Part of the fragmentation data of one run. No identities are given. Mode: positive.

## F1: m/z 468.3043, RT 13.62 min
{"peak_list": [[184.032, 1000], [450.284, 957], [451.303, 115]]}

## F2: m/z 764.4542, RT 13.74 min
{"peak_list": [[156.971, 197], [271.002, 448], [385.155, 89], [499.100, 50], [623.498, 133], [687.302, 44], [704.488, 140], [729.364, 1000], [746.410, 33], [747.475, 415]]}

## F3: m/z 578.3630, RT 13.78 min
{"peak_list": [[239.197, 52], [265.206, 90], [281.124, 76], [324.165, 720], [518.376, 51], [522.301, 87], [543.273, 331], [548.306, 54], [560.366, 1000], [561.345, 886]]}

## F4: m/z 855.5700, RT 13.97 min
{"peak_list": [[793.576, 29], [794.628, 199], [795.564, 1000], [796.282, 33], [837.595, 599], [838.551, 888], [839.309, 30]]}

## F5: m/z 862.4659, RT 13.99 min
{"peak_list": [[677.616, 74], [775.639, 45], [802.498, 24], [827.453, 1000], [844.514, 74], [845.477, 100]]}

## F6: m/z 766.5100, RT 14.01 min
{"peak_list": [[625.532, 119], [705.514, 47], [706.503, 645], [748.604, 29], [749.493, 1000], [750.221, 39]]}

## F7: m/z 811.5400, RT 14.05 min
{"peak_list": [[291.181, 21], [750.644, 84], [751.511, 564], [752.247, 24], [793.592, 483], [794.514, 1000], [795.162, 39]]}

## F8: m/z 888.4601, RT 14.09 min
{"peak_list": [[209.097, 20], [419.210, 86], [493.277, 1000], [569.289, 58], [703.376, 370], [737.288, 281], [777.418, 715], [870.643, 27], [871.472, 124]]}

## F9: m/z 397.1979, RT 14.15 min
{"peak_list": [[119.065, 319], [133.024, 56], [135.033, 51], [171.096, 61], [173.032, 62], [199.099, 166], [207.056, 109], [217.081, 126], [245.097, 52], [263.107, 1000]]}

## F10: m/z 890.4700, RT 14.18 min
{"peak_list": [[493.248, 453], [494.252, 869], [495.270, 604], [704.407, 197], [705.469, 524], [739.368, 399], [778.450, 204], [779.414, 1000], [872.519, 178], [873.522, 548]]}

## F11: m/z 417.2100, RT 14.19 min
{"peak_list": [[119.041, 1000], [120.035, 719], [121.033, 187], [132.061, 103], [157.029, 157], [279.074, 82], [296.083, 171], [297.083, 278], [347.201, 139], [399.221, 227]]}

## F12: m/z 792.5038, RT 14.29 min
{"peak_list": [[183.970, 65], [605.515, 22], [606.517, 36], [607.518, 182], [651.505, 261], [705.449, 35], [749.454, 1000], [775.386, 21]]}

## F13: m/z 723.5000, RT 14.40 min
{"peak_list": [[662.554, 46], [663.488, 309], [705.719, 144], [706.484, 1000], [707.460, 23]]}

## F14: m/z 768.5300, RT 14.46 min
{"peak_list": [[627.567, 78], [707.549, 36], [708.512, 149], [750.585, 362], [751.516, 1000], [752.193, 41]]}

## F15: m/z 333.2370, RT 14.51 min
{"peak_list": [[233.102, 594], [263.120, 1000], [270.248, 125], [275.240, 93], [277.099, 322], [287.179, 122], [303.169, 187], [305.115, 84], [314.261, 368], [315.184, 965]]}

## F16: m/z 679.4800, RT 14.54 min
{"peak_list": [[618.498, 30], [619.496, 130], [661.612, 412], [662.462, 1000], [663.097, 47]]}

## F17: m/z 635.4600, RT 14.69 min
{"peak_list": [[574.453, 24], [575.419, 116], [617.475, 343], [618.396, 1000], [619.027, 52]]}

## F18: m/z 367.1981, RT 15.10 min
{"peak_list": [[233.149, 31], [261.144, 246], [269.126, 76], [297.120, 861], [303.227, 47], [315.131, 63], [331.221, 630], [339.203, 58], [367.197, 1000]]}

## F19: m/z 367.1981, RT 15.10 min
{"peak_list": [[297.102, 1000], [311.155, 55], [331.204, 755], [339.178, 60], [348.271, 118], [349.247, 202], [350.239, 37]]}

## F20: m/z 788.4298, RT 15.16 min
{"peak_list": [[184.033, 172], [375.197, 21], [393.214, 36], [419.217, 82], [603.540, 135], [619.356, 41], [659.381, 24], [677.398, 356], [753.413, 1000], [754.086, 36]]}

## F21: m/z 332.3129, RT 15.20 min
{"peak_list": [[261.133, 1000], [262.124, 176], [270.257, 43], [303.199, 69], [314.286, 46]]}

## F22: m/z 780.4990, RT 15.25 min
{"peak_list": [[235.054, 147], [279.077, 61], [291.186, 174], [335.195, 92], [637.349, 45], [719.476, 46], [720.516, 479], [745.438, 41], [762.607, 51], [763.513, 1000]]}

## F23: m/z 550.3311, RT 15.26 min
{"peak_list": [[265.154, 208], [506.247, 49], [507.260, 280], [532.374, 104], [533.357, 1000], [541.398, 36]]}

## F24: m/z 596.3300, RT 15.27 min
{"peak_list": [[184.072, 1000]]}

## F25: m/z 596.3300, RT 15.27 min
{"peak_list": [[184.015, 1000], [561.351, 28], [578.359, 33], [579.317, 42]]}

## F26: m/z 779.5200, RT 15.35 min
{"peak_list": [[235.031, 79], [247.209, 28], [279.067, 32], [291.175, 101], [335.197, 53], [637.334, 26], [719.491, 1000], [762.457, 782], [763.466, 212]]}

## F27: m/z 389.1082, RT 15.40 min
{"peak_list": [[134.023, 104], [194.945, 113], [267.096, 106], [315.228, 253], [326.880, 121], [333.125, 130], [333.163, 161], [351.202, 810], [352.207, 400], [353.201, 1000]]}

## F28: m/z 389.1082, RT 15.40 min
{"peak_list": [[297.062, 190], [315.178, 254], [333.154, 615], [343.185, 169], [351.189, 234], [352.251, 218], [353.231, 568], [361.247, 147], [371.259, 1000], [372.284, 162]]}

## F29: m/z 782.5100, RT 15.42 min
{"peak_list": [[184.006, 87], [235.051, 161], [291.197, 162], [292.202, 145], [335.228, 82], [336.215, 95], [599.532, 92], [723.523, 499], [764.485, 323], [765.504, 1000]]}

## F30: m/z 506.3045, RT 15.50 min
{"peak_list": [[265.145, 82], [325.032, 23], [407.178, 58], [469.303, 27], [487.374, 22], [488.462, 174], [489.327, 1000]]}

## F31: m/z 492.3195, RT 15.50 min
{"peak_list": [[221.111, 65], [362.156, 73], [363.282, 190], [364.287, 146], [386.308, 70], [421.322, 166], [422.323, 200], [455.345, 228], [456.350, 166], [492.323, 1000]]}

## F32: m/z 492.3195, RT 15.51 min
{"peak_list": [[363.219, 47], [421.306, 136], [422.263, 103], [436.233, 95], [456.347, 43], [474.373, 178], [475.270, 1000], [475.947, 79], [483.752, 117], [492.326, 112]]}

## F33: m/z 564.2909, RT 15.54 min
{"peak_list": [[110.917, 43], [119.085, 1000], [133.063, 70], [157.025, 43], [238.141, 49], [257.930, 46], [264.121, 51], [291.154, 49], [546.188, 56]]}

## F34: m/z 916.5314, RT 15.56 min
{"peak_list": [[238.970, 106], [247.118, 124], [283.004, 484], [291.141, 502], [299.081, 84], [317.206, 90], [327.013, 178], [335.152, 271], [773.354, 111], [899.507, 1000]]}

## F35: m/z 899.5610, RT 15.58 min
{"peak_list": [[484.335, 308], [528.368, 482], [572.406, 435], [616.423, 307], [660.481, 426], [748.518, 1000], [764.536, 245], [765.454, 226], [792.543, 250], [808.553, 636]]}

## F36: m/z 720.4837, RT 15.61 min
{"peak_list": [[184.005, 282], [219.075, 102], [291.174, 280], [335.211, 185], [491.326, 113], [573.358, 77], [617.412, 1000], [685.511, 86], [702.439, 78], [703.460, 552]]}

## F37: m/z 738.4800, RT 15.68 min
{"peak_list": [[235.054, 100], [236.031, 50], [291.182, 97], [292.177, 104], [293.188, 53], [336.206, 51], [378.214, 56], [595.336, 52], [720.503, 70], [721.481, 1000]]}

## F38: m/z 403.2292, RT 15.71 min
{"peak_list": [[121.064, 157], [133.085, 44], [165.090, 68], [297.120, 197], [315.131, 26], [331.221, 30], [339.203, 21], [367.198, 1000]]}

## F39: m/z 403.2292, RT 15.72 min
{"peak_list": [[133.050, 66], [165.067, 73], [177.052, 61], [209.052, 166], [315.167, 42], [329.099, 163], [347.114, 61], [359.210, 43], [367.194, 1000], [385.227, 108]]}

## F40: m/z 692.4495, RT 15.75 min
{"peak_list": [[191.044, 29], [235.049, 112], [247.174, 39], [279.100, 60], [291.194, 176], [323.138, 34], [335.223, 99], [549.297, 73], [632.472, 76], [675.470, 1000]]}

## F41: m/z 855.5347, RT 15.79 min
{"peak_list": [[296.158, 255], [340.208, 248], [440.307, 243], [484.343, 370], [528.372, 509], [572.410, 362], [616.445, 384], [704.497, 1000], [720.492, 249], [764.515, 591]]}

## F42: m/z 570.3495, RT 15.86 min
{"peak_list": [[184.014, 898], [184.874, 26], [285.075, 22], [286.096, 31], [326.172, 31], [509.286, 21], [511.253, 195], [552.347, 1000], [553.401, 240]]}

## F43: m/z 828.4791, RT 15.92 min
{"peak_list": [[121.064, 146], [133.085, 47], [135.079, 35], [147.079, 108], [149.095, 49], [151.014, 1000], [165.090, 61], [195.040, 32], [247.204, 293], [291.230, 144]]}

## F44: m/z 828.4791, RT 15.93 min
{"peak_list": [[194.967, 98], [235.064, 85], [238.987, 114], [247.126, 142], [283.021, 556], [291.174, 606], [327.043, 176], [335.190, 312], [685.296, 197], [811.427, 1000]]}

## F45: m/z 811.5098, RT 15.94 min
{"peak_list": [[296.161, 381], [340.184, 260], [440.328, 283], [471.312, 244], [484.364, 553], [515.341, 250], [528.382, 403], [572.430, 465], [660.479, 1000], [720.491, 581]]}

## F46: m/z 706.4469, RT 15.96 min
{"peak_list": [[184.005, 472], [291.220, 64], [615.445, 50], [617.450, 1000], [633.367, 84], [661.449, 70], [670.393, 47], [671.447, 228], [688.413, 263], [689.461, 841]]}

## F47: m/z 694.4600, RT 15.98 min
{"peak_list": [[235.018, 81], [236.040, 53], [291.182, 78], [292.168, 87], [293.180, 61], [336.204, 47], [551.272, 74], [634.530, 62], [676.426, 73], [677.447, 1000]]}

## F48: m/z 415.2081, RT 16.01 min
{"peak_list": [[91.041, 31], [119.029, 1000], [126.957, 77], [132.999, 49], [247.054, 36], [277.050, 80], [279.068, 40], [295.069, 281], [397.231, 44], [398.266, 133]]}

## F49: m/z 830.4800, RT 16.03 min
{"peak_list": [[247.248, 163], [283.057, 189], [285.053, 597], [291.184, 661], [292.198, 243], [329.158, 164], [335.200, 335], [687.426, 189], [812.488, 418], [813.486, 1000]]}

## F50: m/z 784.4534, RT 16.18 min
{"peak_list": [[194.993, 99], [238.995, 142], [247.147, 179], [283.033, 658], [291.174, 709], [327.052, 194], [335.211, 380], [371.081, 102], [641.312, 253], [767.451, 1000]]}

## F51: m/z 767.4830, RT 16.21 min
{"peak_list": [[296.157, 459], [340.190, 334], [440.305, 528], [471.305, 403], [484.333, 432], [528.377, 559], [616.445, 1000], [633.380, 256], [676.468, 520], [750.489, 280]]}

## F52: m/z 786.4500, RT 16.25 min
{"peak_list": [[184.011, 384], [247.135, 154], [283.024, 159], [285.017, 467], [291.178, 609], [329.062, 172], [335.197, 333], [643.299, 225], [768.496, 312], [769.432, 1000]]}

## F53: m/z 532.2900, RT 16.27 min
{"peak_list": [[359.167, 35], [360.184, 68], [389.256, 224], [390.255, 333], [391.259, 1000], [486.344, 266], [487.332, 77], [514.326, 36], [515.300, 41]]}

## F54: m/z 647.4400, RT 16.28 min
{"peak_list": [[191.018, 26], [235.031, 112], [279.091, 46], [291.167, 161], [323.175, 31], [335.213, 96], [505.250, 121], [587.393, 510], [630.393, 1000], [631.412, 332]]}

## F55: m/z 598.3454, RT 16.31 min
{"peak_list": [[184.004, 1000], [542.374, 27], [552.272, 25], [563.324, 21], [580.151, 103], [581.310, 116]]}

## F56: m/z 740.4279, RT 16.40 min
{"peak_list": [[150.933, 119], [194.981, 119], [238.990, 103], [247.143, 150], [283.007, 488], [291.175, 637], [327.031, 188], [335.204, 345], [597.244, 309], [723.365, 1000]]}

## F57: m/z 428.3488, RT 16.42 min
{"peak_list": [[242.994, 142], [271.113, 65], [285.113, 76], [299.016, 800], [341.085, 89], [355.059, 1000], [382.208, 165], [397.252, 194], [410.250, 354], [411.227, 341]]}

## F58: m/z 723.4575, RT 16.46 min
{"peak_list": [[296.144, 561], [340.186, 426], [440.308, 486], [471.334, 385], [484.332, 602], [515.318, 393], [572.397, 1000], [632.440, 497], [660.418, 290], [706.472, 559]]}

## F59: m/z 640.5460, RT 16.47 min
{"peak_list": [[200.151, 107], [244.195, 1000], [441.281, 46], [584.299, 43], [605.426, 21], [622.313, 75], [623.337, 223], [624.364, 25]]}

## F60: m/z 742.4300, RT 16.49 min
{"peak_list": [[152.942, 152], [196.983, 101], [240.974, 87], [247.124, 112], [285.036, 446], [291.173, 581], [329.058, 187], [335.197, 325], [599.271, 322], [725.421, 1000]]}

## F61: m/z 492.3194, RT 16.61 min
{"peak_list": [[421.318, 80], [422.305, 69], [432.348, 35], [435.307, 49], [436.216, 197], [474.401, 141], [475.296, 1000], [483.782, 203], [484.457, 41], [492.317, 66]]}

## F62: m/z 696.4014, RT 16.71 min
{"peak_list": [[150.957, 314], [194.944, 115], [238.993, 116], [247.157, 150], [283.037, 565], [291.186, 700], [327.046, 214], [335.205, 385], [553.234, 603], [679.390, 1000]]}

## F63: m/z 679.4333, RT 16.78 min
{"peak_list": [[296.143, 618], [340.190, 339], [427.225, 347], [440.315, 601], [471.317, 403], [515.333, 403], [528.396, 1000], [588.437, 392], [616.399, 277], [662.464, 593]]}

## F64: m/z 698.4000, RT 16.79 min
{"peak_list": [[152.950, 280], [235.072, 84], [241.052, 82], [247.205, 132], [285.071, 431], [291.200, 565], [329.111, 161], [335.232, 325], [555.247, 512], [681.397, 1000]]}

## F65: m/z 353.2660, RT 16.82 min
{"peak_list": [[133.006, 57], [227.079, 1000], [291.192, 250], [297.131, 537], [307.212, 58], [315.206, 193], [317.293, 67], [325.290, 74], [335.207, 371], [336.229, 89]]}

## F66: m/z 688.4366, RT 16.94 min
{"peak_list": [[469.337, 78], [503.289, 97], [577.315, 261], [597.468, 127], [615.315, 251], [632.379, 99], [652.423, 120], [653.408, 214], [670.336, 610], [671.471, 1000]]}

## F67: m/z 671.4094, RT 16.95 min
{"peak_list": [[163.110, 280], [219.172, 384], [221.115, 856], [303.226, 507], [358.310, 649], [449.249, 282], [594.931, 560], [633.334, 354], [654.897, 1000], [655.898, 690]]}

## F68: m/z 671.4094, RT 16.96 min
{"peak_list": [[259.178, 131], [395.189, 135], [449.231, 202], [597.346, 143], [615.345, 615], [625.409, 118], [633.321, 326], [635.462, 572], [653.376, 1000], [654.175, 422]]}

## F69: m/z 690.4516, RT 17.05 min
{"peak_list": [[184.101, 338], [505.431, 159], [549.419, 208], [587.383, 637], [599.394, 195], [616.793, 141], [617.436, 369], [655.454, 387], [672.314, 853], [673.383, 1000]]}

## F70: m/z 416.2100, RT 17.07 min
{"peak_list": [[119.056, 1000], [120.055, 625], [126.986, 81], [132.981, 49], [234.107, 52], [278.070, 81], [295.088, 170], [296.090, 280], [398.251, 214], [399.261, 141]]}

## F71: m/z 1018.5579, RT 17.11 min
{"peak_list": [[265.193, 97], [493.332, 318], [549.302, 382], [777.464, 1000], [833.586, 636], [933.628, 86], [983.420, 76], [995.997, 84], [1000.535, 266], [1001.640, 354]]}

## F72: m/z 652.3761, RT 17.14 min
{"peak_list": [[150.944, 418], [209.039, 142], [238.995, 110], [247.155, 104], [283.029, 479], [291.177, 520], [327.062, 208], [335.219, 371], [509.190, 1000], [635.366, 862]]}

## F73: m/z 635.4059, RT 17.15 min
{"peak_list": [[296.169, 481], [340.209, 432], [427.299, 299], [441.314, 387], [471.339, 682], [484.349, 1000], [544.372, 315], [559.351, 307], [617.432, 424], [618.416, 577]]}

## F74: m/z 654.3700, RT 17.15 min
{"peak_list": [[121.064, 313], [147.079, 126], [151.014, 534], [152.018, 98], [153.011, 1000], [165.090, 169], [233.152, 264], [247.203, 345], [259.167, 372], [291.229, 194]]}

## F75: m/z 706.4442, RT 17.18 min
{"peak_list": [[184.025, 84], [235.062, 66], [305.197, 77], [615.373, 78], [633.339, 88], [637.433, 208], [655.391, 219], [671.408, 222], [688.457, 90], [689.463, 1000]]}

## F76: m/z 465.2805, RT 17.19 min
{"peak_list": [[193.086, 32], [237.096, 54], [255.130, 41], [353.207, 128], [363.134, 39], [391.236, 76], [409.212, 67], [419.272, 51], [437.278, 1000], [447.287, 167]]}

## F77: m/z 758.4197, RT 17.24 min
{"peak_list": [[183.985, 247], [289.256, 45], [493.236, 909], [573.341, 123], [617.647, 30], [643.332, 26], [685.406, 44], [723.421, 31], [740.483, 120], [741.393, 1000]]}

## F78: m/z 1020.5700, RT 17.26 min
{"peak_list": [[493.383, 184], [494.282, 346], [495.297, 187], [550.431, 307], [551.355, 249], [778.481, 586], [779.436, 1000], [834.553, 318], [835.555, 892], [1003.386, 593]]}

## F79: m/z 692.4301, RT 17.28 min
{"peak_list": [[184.034, 65], [557.420, 55], [563.235, 197], [575.380, 53], [601.410, 183], [619.317, 1000], [632.496, 60], [657.396, 119], [674.397, 152], [675.406, 623]]}

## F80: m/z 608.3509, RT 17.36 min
{"peak_list": [[150.948, 203], [165.022, 81], [209.042, 80], [253.063, 62], [283.017, 280], [291.175, 259], [327.040, 59], [335.194, 123], [465.158, 1000], [591.320, 445]]}

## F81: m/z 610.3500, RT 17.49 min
{"peak_list": [[121.064, 218], [147.079, 64], [151.014, 243], [152.018, 64], [153.011, 1000], [165.090, 244], [197.037, 58], [209.116, 76], [247.204, 213], [291.229, 250]]}

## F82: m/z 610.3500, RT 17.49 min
{"peak_list": [[152.937, 209], [165.031, 89], [209.050, 70], [285.029, 274], [291.194, 255], [329.061, 65], [335.206, 112], [466.192, 95], [467.183, 1000], [593.330, 494]]}

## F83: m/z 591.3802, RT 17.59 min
{"peak_list": [[296.165, 363], [297.150, 285], [428.309, 516], [440.334, 190], [441.342, 1000], [486.339, 315], [501.345, 200], [516.354, 565], [529.379, 261], [575.380, 424]]}

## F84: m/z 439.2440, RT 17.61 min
{"peak_list": [[119.112, 118], [133.027, 128], [161.098, 617], [199.075, 221], [217.088, 122], [263.081, 1000], [305.141, 604], [383.159, 359], [421.285, 444], [422.344, 205]]}

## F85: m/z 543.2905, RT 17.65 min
{"peak_list": [[221.066, 1000], [267.085, 198], [277.118, 130], [347.267, 180], [395.220, 161], [437.218, 347], [473.348, 149], [487.246, 152], [525.343, 256], [534.883, 457]]}

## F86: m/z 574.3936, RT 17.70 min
{"peak_list": [[165.033, 61], [209.064, 53], [235.059, 59], [249.060, 125], [253.075, 52], [291.169, 284], [335.213, 131], [417.186, 116], [431.216, 576], [557.392, 1000]]}

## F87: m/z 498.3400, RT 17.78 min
{"peak_list": [[104.106, 476], [105.109, 132], [183.064, 73], [184.072, 1000], [185.075, 427], [186.076, 261], [239.126, 63], [270.278, 40], [441.212, 96], [442.216, 334]]}

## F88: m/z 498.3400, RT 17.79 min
{"peak_list": [[104.079, 75], [105.089, 30], [184.028, 312], [185.024, 115], [186.033, 53], [441.209, 78], [442.220, 47], [478.380, 44], [479.345, 767], [480.339, 1000]]}

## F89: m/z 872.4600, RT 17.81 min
{"peak_list": [[133.064, 117], [135.079, 1000], [136.083, 335], [173.095, 158], [285.146, 284], [286.150, 246], [325.177, 292], [326.180, 332], [327.183, 107], [571.291, 109]]}

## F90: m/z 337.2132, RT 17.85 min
{"peak_list": [[107.078, 76], [149.043, 74], [201.109, 311], [281.129, 1000], [281.744, 61], [301.270, 155], [302.252, 90], [309.203, 160], [319.280, 471], [320.297, 253]]}

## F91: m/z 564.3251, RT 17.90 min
{"peak_list": [[150.960, 131], [165.050, 33], [209.047, 78], [239.003, 25], [283.044, 98], [291.200, 55], [327.077, 34], [335.222, 50], [421.161, 1000], [547.316, 250]]}

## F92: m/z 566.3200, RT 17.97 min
{"peak_list": [[121.064, 259], [147.079, 62], [151.014, 146], [153.011, 1000], [153.046, 37], [165.090, 233], [197.037, 45], [209.115, 107], [247.204, 149], [291.229, 174]]}

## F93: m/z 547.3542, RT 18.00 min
{"peak_list": [[378.201, 262], [383.244, 283], [396.302, 415], [399.242, 127], [413.254, 169], [424.307, 172], [441.333, 761], [471.306, 1000], [484.335, 333], [530.355, 616]]}

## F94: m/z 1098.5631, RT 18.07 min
{"peak_list": [[419.257, 161], [569.329, 180], [703.429, 1000], [853.556, 162], [947.593, 62], [987.613, 728], [1052.637, 60], [1063.497, 83], [1080.605, 150], [1081.588, 60]]}

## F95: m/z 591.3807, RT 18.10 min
{"peak_list": [[296.160, 100], [427.315, 103], [440.315, 185], [485.355, 58], [515.308, 114], [528.336, 62], [573.428, 53], [574.411, 1000], [575.077, 49], [591.386, 41]]}

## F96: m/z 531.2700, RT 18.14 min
{"peak_list": [[119.035, 139], [235.123, 281], [307.085, 279], [387.219, 349], [389.305, 1000], [390.277, 776], [397.181, 206], [411.176, 401], [513.356, 548], [514.351, 181]]}

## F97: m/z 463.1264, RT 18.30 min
{"peak_list": [[197.020, 173], [333.236, 142], [351.202, 457], [353.200, 300], [375.285, 153], [389.177, 1000], [417.329, 326], [427.277, 150], [431.310, 172], [435.323, 411]]}

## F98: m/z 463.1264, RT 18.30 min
{"peak_list": [[196.965, 155], [389.164, 1000], [407.193, 523], [417.271, 343], [420.225, 165], [427.255, 283], [431.277, 293], [435.368, 333], [444.307, 166], [445.280, 729]]}

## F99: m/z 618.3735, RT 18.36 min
{"peak_list": [[291.222, 91], [335.303, 77], [419.406, 97], [433.163, 74], [529.346, 69], [531.300, 366], [573.416, 161], [583.305, 77], [600.289, 386], [601.397, 1000]]}

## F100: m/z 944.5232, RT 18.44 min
{"peak_list": [[549.419, 216], [703.372, 435], [793.525, 250], [833.485, 359], [900.570, 188], [908.650, 175], [909.562, 261], [914.734, 181], [926.443, 705], [927.454, 1000]]}

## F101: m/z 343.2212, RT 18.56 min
{"peak_list": [[233.149, 102], [261.144, 25], [315.227, 706], [343.221, 1000]]}

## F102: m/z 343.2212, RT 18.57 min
{"peak_list": [[233.075, 96], [269.244, 95], [283.217, 79], [287.130, 442], [297.173, 93], [307.203, 153], [315.210, 773], [324.274, 98], [325.191, 1000], [326.928, 110]]}

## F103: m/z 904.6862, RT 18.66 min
{"peak_list": [[231.024, 169], [233.146, 51], [289.066, 102], [347.257, 82], [405.294, 41], [465.400, 44], [523.486, 52], [869.613, 46], [886.641, 95], [887.674, 1000]]}

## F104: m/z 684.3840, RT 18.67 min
{"peak_list": [[106.129, 36], [184.072, 1000], [200.236, 56], [221.083, 39], [285.010, 48], [341.015, 86], [355.067, 61], [359.026, 132], [575.366, 36], [595.941, 60]]}

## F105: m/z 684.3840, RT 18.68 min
{"peak_list": [[184.010, 48], [355.133, 23], [419.214, 76], [429.088, 77], [493.279, 25], [573.305, 173], [628.325, 26], [666.479, 121], [667.391, 1000]]}

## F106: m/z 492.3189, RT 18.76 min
{"peak_list": [[184.072, 557], [195.137, 909], [225.110, 931], [323.103, 469], [324.213, 778], [380.168, 845], [385.304, 727], [386.306, 1000], [403.173, 952], [436.225, 465]]}

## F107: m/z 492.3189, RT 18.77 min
{"peak_list": [[300.268, 41], [403.121, 83], [419.214, 131], [435.194, 58], [436.220, 325], [456.335, 77], [457.288, 48], [474.314, 254], [475.302, 1000], [476.063, 47]]}

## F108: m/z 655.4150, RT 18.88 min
{"peak_list": [[184.028, 82], [259.143, 154], [298.285, 118], [519.264, 66], [581.369, 96], [599.372, 566], [600.386, 62], [625.540, 50], [637.497, 1000], [638.375, 86]]}

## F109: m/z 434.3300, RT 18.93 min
{"peak_list": [[263.160, 30], [333.237, 467], [334.240, 329], [363.248, 77], [364.250, 68], [403.315, 36], [404.318, 43], [415.315, 28], [416.317, 37], [434.328, 1000]]}

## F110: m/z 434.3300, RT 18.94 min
{"peak_list": [[333.231, 1000], [334.231, 588], [363.242, 669], [364.250, 402], [403.330, 101], [404.332, 175], [415.316, 132], [416.324, 295], [417.286, 45], [434.324, 482]]}

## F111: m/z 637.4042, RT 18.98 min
{"peak_list": [[188.034, 30], [203.049, 92], [259.120, 1000], [260.135, 25], [379.220, 22], [581.345, 167]]}

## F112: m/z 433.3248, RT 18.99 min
{"peak_list": [[320.898, 22], [333.188, 1000], [333.837, 46], [345.194, 32], [363.207, 672], [377.163, 35], [403.301, 273], [415.276, 372], [416.259, 23]]}

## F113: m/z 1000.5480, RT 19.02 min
{"peak_list": [[475.225, 225], [549.314, 1000], [569.332, 134], [741.363, 589], [759.396, 575], [793.464, 159], [833.556, 514], [965.489, 299], [982.570, 73], [983.695, 113]]}

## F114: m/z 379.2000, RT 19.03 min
{"peak_list": [[195.041, 44], [219.072, 44], [323.103, 1000], [333.273, 46], [343.170, 254], [344.172, 41], [346.152, 108], [347.147, 229], [351.179, 107], [361.202, 311]]}

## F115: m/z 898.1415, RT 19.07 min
{"peak_list": [[339.946, 112], [524.116, 1000], [542.083, 92], [880.992, 122]]}

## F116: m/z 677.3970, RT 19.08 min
{"peak_list": [[184.010, 39], [377.267, 37], [399.294, 29], [604.432, 29], [617.437, 743], [621.427, 23], [647.535, 31], [659.499, 69], [660.455, 1000]]}

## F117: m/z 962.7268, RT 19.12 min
{"peak_list": [[231.123, 134], [233.125, 53], [289.198, 125], [291.083, 88], [347.216, 84], [405.311, 63], [407.220, 41], [523.408, 42], [944.679, 110], [945.696, 1000]]}

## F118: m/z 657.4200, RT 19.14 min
{"peak_list": [[299.307, 135], [526.524, 110], [540.512, 142], [597.385, 115], [600.521, 130], [601.371, 190], [611.514, 122], [627.403, 179], [639.268, 1000], [640.300, 653]]}

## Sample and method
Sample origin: Homo sapiens
MS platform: LTQ Orbitrap Velos
Preparation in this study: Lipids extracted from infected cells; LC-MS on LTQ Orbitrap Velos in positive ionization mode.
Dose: MOI 5
Strain: 2B4
Method: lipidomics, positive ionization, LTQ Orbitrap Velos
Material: cells
Treatment: mock infection
Time: 12 h post-infection
Data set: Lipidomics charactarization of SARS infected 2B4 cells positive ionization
